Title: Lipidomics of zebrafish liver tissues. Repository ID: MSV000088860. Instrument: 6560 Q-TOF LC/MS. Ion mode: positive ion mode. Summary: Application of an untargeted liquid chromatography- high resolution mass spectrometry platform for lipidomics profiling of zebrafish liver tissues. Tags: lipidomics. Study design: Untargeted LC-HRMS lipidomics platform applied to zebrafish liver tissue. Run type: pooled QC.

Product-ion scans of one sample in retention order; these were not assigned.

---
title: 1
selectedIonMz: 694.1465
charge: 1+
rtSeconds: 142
x: [275.0095, 412.0154, 514.8995, 517.6709, 531.0197, 685.3405, 694.1426]
rel: [6, 4, 6, 2, 5, 18, 100]

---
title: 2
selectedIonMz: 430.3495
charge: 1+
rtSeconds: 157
x: [73.0268, 73.0628, 82.0731, 101.0606, 113.1264, 145.1010, 172.1167, 177.1254, 188.1195, 192.1809, 197.1311, 199.1492, 217.1901, 218.1924, 219.2035, 227.1431, 228.1481, 229.1848, 231.2083, 234.1518, 241.1877, 245.1518, 246.1540, 258.2278, 259.2383, 274.1756, 276.2022, 301.2102, 322.2628, 323.2671, 341.2758, 357.2697, 358.2823, 359.2883, 360.2924, 377.2987]
rel: [3, 10, 9, 3, 6, 9, 4, 10, 7, 5, 5, 4, 9, 4, 6, 5, 3, 4, 3, 3, 4, 15, 3, 9, 3, 4, 4, 14, 3, 3, 9, 6, 21, 100, 8, 13]

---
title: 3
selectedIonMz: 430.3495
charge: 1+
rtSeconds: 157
x: [70.0760, 101.0588, 131.0842, 145.0960, 164.1492, 165.2011, 190.0227, 205.1195, 246.1592, 272.1793, 277.2427, 322.2621, 323.2625, 341.2782, 357.2839, 358.2817, 359.2887, 359.6625, 360.2938, 377.2995, 377.9912, 378.2995, 395.1986, 395.3119, 430.3431]
rel: [2, 4, 2, 3, 3, 2, 5, 5, 4, 2, 6, 2, 2, 17, 3, 27, 94, 5, 17, 100, 2, 9, 3, 10, 8]

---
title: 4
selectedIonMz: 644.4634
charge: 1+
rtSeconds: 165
x: [87.0450, 101.0971, 136.9363, 230.2419, 327.0977, 584.1208, 627.4258, 644.4586]
rel: [100, 23, 10, 14, 7, 9, 26, 65]

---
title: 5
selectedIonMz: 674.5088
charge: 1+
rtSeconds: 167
x: [60.0535, 117.0905, 175.1314, 232.1595, 291.2187, 316.7080, 337.1889, 489.2065, 492.2707, 543.0159, 576.7943, 599.4385, 638.2073, 657.4905, 674.5033]
rel: [9, 46, 13, 12, 4, 6, 5, 4, 13, 8, 9, 4, 6, 8, 100]

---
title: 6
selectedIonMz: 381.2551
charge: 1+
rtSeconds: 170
x: [103.0748, 107.0866, 298.9553, 311.2389, 323.2451, 363.2505, 381.2543]
rel: [9, 19, 3, 4, 12, 6, 100]

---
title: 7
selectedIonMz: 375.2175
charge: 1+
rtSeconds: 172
x: [89.0579, 109.0997, 135.1170, 209.1877, 340.3602, 375.2156]
rel: [6, 9, 5, 2, 5, 100]

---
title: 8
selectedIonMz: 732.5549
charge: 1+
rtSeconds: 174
x: [159.1345, 175.1301, 191.1048, 291.2120, 307.2709, 407.3014, 541.3890, 714.9678, 715.5210, 724.4388, 732.5450]
rel: [6, 5, 6, 4, 4, 7, 8, 10, 13, 6, 100]

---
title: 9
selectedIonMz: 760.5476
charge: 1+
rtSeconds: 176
x: [87.0448, 115.0749, 146.0870, 175.1302, 184.0711, 203.1250, 204.1258, 407.3002, 465.3403, 527.3281, 743.5091, 760.5416]
rel: [88, 3, 11, 1, 4, 9, 4, 2, 2, 6, 11, 100]

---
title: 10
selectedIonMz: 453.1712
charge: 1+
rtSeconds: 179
x: [109.1022, 167.1092, 198.1926, 243.1595, 257.1883, 352.1343, 453.1696]
rel: [34, 19, 40, 18, 10, 15, 100]

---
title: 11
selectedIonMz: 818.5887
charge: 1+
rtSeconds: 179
x: [87.0444, 115.0721, 231.1581, 233.1765, 261.1707, 350.2579, 435.2921, 581.4324, 795.8320, 801.5583, 818.5836]
rel: [72, 2, 3, 3, 5, 2, 1, 4, 7, 5, 100]

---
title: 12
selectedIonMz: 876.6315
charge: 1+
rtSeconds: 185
x: [87.0446, 203.1242, 291.2129, 640.4754, 791.4816, 797.5051, 859.5867, 861.3942, 871.1856, 874.9444, 876.6249]
rel: [14, 3, 4, 3, 4, 3, 2, 1, 4, 3, 100]

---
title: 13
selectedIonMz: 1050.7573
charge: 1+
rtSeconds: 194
x: [87.0444, 203.1319, 435.2939, 515.3156, 541.3979, 547.2177, 608.2867, 608.3181, 1050.7473]
rel: [100, 9, 7, 5, 8, 6, 6, 3, 98]

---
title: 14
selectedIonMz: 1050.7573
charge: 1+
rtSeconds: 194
x: [87.0436, 203.1271, 407.2988, 913.4236, 953.0591, 1050.7489]
rel: [37, 5, 5, 4, 5, 100]

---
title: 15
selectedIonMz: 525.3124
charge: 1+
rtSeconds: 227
x: [136.9276, 179.9807, 328.8811, 464.2477, 465.2557, 482.2726, 509.3965, 525.3078]
rel: [2, 3, 2, 14, 4, 4, 2, 100]

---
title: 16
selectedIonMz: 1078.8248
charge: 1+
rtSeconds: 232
x: [99.0784, 101.0936, 115.0746, 115.1098, 117.0894, 141.1611, 157.1216, 173.1528, 174.1534, 175.1312, 217.1799, 888.6773, 1007.3865, 1061.7954, 1078.8137]
rel: [3, 9, 6, 11, 11, 5, 4, 18, 11, 3, 3, 2, 6, 4, 100]

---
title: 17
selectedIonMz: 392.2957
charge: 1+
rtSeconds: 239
x: [391.9710, 392.2398, 392.2947]
rel: [7, 12, 100]

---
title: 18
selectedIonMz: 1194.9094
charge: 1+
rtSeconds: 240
x: [101.0955, 115.1130, 117.0884, 159.1383, 173.1528, 174.1560, 231.1900, 247.1886, 273.2475, 289.2398, 991.6130, 1194.8977]
rel: [4, 8, 19, 8, 25, 2, 7, 4, 2, 2, 7, 100]

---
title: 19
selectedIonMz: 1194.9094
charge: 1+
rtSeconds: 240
x: [115.1153, 173.1533, 175.1317, 231.1918, 407.3061, 1005.7273, 1194.8971]
rel: [6, 16, 5, 6, 7, 2, 100]

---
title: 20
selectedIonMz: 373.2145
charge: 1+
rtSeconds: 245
x: [73.0455, 121.9878, 266.9963, 373.2134]
rel: [20, 11, 4, 100]

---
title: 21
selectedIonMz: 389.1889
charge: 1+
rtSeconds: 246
x: [91.0541, 92.0577, 132.0993, 135.0995, 136.1098, 296.3306, 297.3331, 315.1416]
rel: [100, 42, 5, 2, 2, 22, 67, 3]

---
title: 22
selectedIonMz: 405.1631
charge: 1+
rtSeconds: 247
x: [60.0436, 285.2579, 312.3293, 405.1574]
rel: [12, 6, 3, 100]

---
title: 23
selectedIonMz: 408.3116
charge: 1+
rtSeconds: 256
x: [81.0188, 94.0280, 108.0420, 121.0634, 136.0710, 150.0884, 164.1059, 178.1178, 206.1481, 250.1780, 266.1728, 326.2152]
rel: [77, 24, 7, 18, 6, 20, 17, 22, 20, 100, 19, 7]

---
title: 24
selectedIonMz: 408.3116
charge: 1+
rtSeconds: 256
x: [81.0186, 94.0267, 95.0328, 122.0536, 123.0620, 137.0791, 150.0891, 151.0916, 164.1016, 165.1117, 178.1201, 192.1357, 206.1125, 206.1488, 207.1567, 220.1625, 221.1754, 222.1837, 248.1618, 250.1790, 251.1757, 266.1721, 325.2073, 362.2981, 406.2958]
rel: [90, 8, 11, 3, 2, 6, 5, 9, 14, 5, 7, 16, 4, 20, 2, 5, 44, 9, 20, 100, 3, 22, 3, 6, 9]

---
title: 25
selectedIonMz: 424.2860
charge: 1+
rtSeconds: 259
x: [96.9937, 111.0074, 111.0781, 152.0489, 237.1494, 266.1619, 303.2646]
rel: [100, 14, 53, 24, 20, 6, 17]

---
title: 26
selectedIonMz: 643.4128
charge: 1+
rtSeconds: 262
x: [87.0446, 89.0610, 97.0280, 133.0840, 145.0632, 251.1930, 288.1997, 325.2106, 341.1852, 342.1909]
rel: [10, 17, 11, 28, 11, 9, 10, 33, 100, 4]

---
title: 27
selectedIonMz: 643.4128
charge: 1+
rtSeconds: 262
x: [287.1924, 288.1949, 341.1845, 342.1917, 355.1343, 560.3920, 609.4124, 626.4512, 643.4033]
rel: [12, 5, 100, 6, 6, 5, 14, 8, 76]

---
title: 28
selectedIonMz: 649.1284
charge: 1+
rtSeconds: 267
x: [613.4335, 649.1227]
rel: [22, 100]

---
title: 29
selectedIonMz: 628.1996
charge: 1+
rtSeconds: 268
x: [73.0463, 99.0781, 134.9919, 147.0665, 149.0438, 190.9969, 207.0327, 221.0817, 223.0634, 224.0653, 267.0005, 281.0512, 282.0493, 297.0810, 298.0872, 307.2637, 341.0183, 342.0194, 355.0700, 356.0736, 371.1020, 372.1020, 415.0323, 429.0888, 430.0856, 445.1217, 547.1362]
rel: [20, 2, 2, 5, 3, 2, 10, 1, 34, 3, 19, 17, 1, 5, 7, 1, 18, 3, 100, 10, 21, 3, 1, 14, 5, 2, 1]

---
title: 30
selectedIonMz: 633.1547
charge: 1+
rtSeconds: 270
x: [209.0272, 223.0631, 425.1426, 633.1494]
rel: [3, 3, 2, 100]

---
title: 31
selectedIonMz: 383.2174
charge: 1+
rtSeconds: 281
x: [85.1018, 104.9920, 301.2108, 302.2073, 308.2901, 383.2192]
rel: [16, 12, 100, 5, 2, 4]

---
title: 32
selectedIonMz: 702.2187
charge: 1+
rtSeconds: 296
x: [73.0472, 87.0417, 89.0602, 118.9974, 127.1470, 133.0843, 147.0645, 149.0449, 177.1114, 207.0317, 221.0847, 223.0638, 224.0631, 266.9980, 267.9984, 281.0501, 282.0525, 286.8875, 297.0827, 339.0358, 341.0180, 341.9737, 342.0180, 355.0704, 356.0714, 371.1004, 372.1017, 421.3465, 429.0883, 430.0879, 445.1186, 446.1234, 685.5148, 686.5089]
rel: [10, 2, 2, 1, 1, 2, 3, 5, 1, 7, 2, 19, 3, 12, 4, 22, 2, 1, 6, 1, 29, 1, 3, 100, 11, 24, 5, 1, 38, 6, 6, 2, 1, 1]

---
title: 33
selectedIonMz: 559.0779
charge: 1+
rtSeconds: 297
x: [133.0871, 135.0876, 340.2941, 395.3062, 466.2717, 559.0720]
rel: [17, 11, 8, 7, 3, 100]

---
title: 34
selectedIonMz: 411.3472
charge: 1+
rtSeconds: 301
x: [352.3505, 393.3333, 394.3294, 411.3445]
rel: [9, 11, 4, 100]

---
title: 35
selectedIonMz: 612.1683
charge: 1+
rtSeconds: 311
x: [73.0472, 85.0656, 100.1105, 119.0500, 133.0840, 180.1886, 207.0329, 208.0295, 223.0644, 225.0636, 265.0204, 266.9991, 267.9985, 281.0514, 282.0524, 297.0810, 321.2355, 354.9601, 355.0696, 356.0708, 371.1031, 372.0959, 400.9837, 415.0490, 430.0809, 489.0237, 489.0592, 490.0523]
rel: [11, 5, 11, 5, 13, 1, 26, 6, 36, 6, 3, 32, 10, 100, 18, 16, 7, 1, 88, 34, 15, 8, 5, 5, 4, 6, 6, 3]

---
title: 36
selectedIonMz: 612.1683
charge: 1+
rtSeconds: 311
x: [73.0450, 190.9980, 215.1440, 223.0624, 224.0647, 281.0498, 281.1185, 281.3495, 282.0494, 283.0310, 297.0823, 312.2938, 313.2756, 355.0704, 356.0712, 366.7453, 371.1013, 374.0896, 453.6585, 489.0554, 505.1008, 530.2572, 594.3604, 595.1372]
rel: [4, 8, 2, 11, 15, 100, 9, 4, 8, 7, 62, 3, 8, 77, 3, 4, 37, 6, 2, 5, 15, 7, 4, 3]

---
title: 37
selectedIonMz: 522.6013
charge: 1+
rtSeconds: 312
x: [184.0710, 311.2967, 441.2990, 522.5977]
rel: [14, 11, 10, 100]

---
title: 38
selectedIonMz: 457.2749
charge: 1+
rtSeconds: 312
x: [150.9769, 352.2523, 371.0686, 457.2739]
rel: [29, 36, 18, 100]

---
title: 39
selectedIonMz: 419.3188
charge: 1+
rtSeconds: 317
x: [71.0860, 72.0893, 85.1011, 149.0233, 150.0296, 293.1730, 294.1781]
rel: [100, 23, 77, 52, 4, 4, 9]

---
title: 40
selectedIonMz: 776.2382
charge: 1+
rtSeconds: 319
x: [73.0471, 92.0515, 141.0729, 147.0633, 149.0454, 170.1370, 184.0735, 207.0315, 221.0821, 223.0626, 266.9984, 281.0513, 282.0522, 295.1004, 297.0813, 339.0374, 341.0176, 342.0162, 355.0703, 356.0696, 371.1015, 372.0991, 413.0594, 415.0353, 429.0900, 430.0920, 445.1206, 446.1178, 503.1106, 504.1107, 504.5016]
rel: [14, 2, 1, 7, 5, 2, 4, 1, 1, 8, 5, 23, 2, 4, 15, 3, 31, 4, 100, 7, 34, 4, 1, 4, 31, 4, 15, 5, 11, 2, 1]
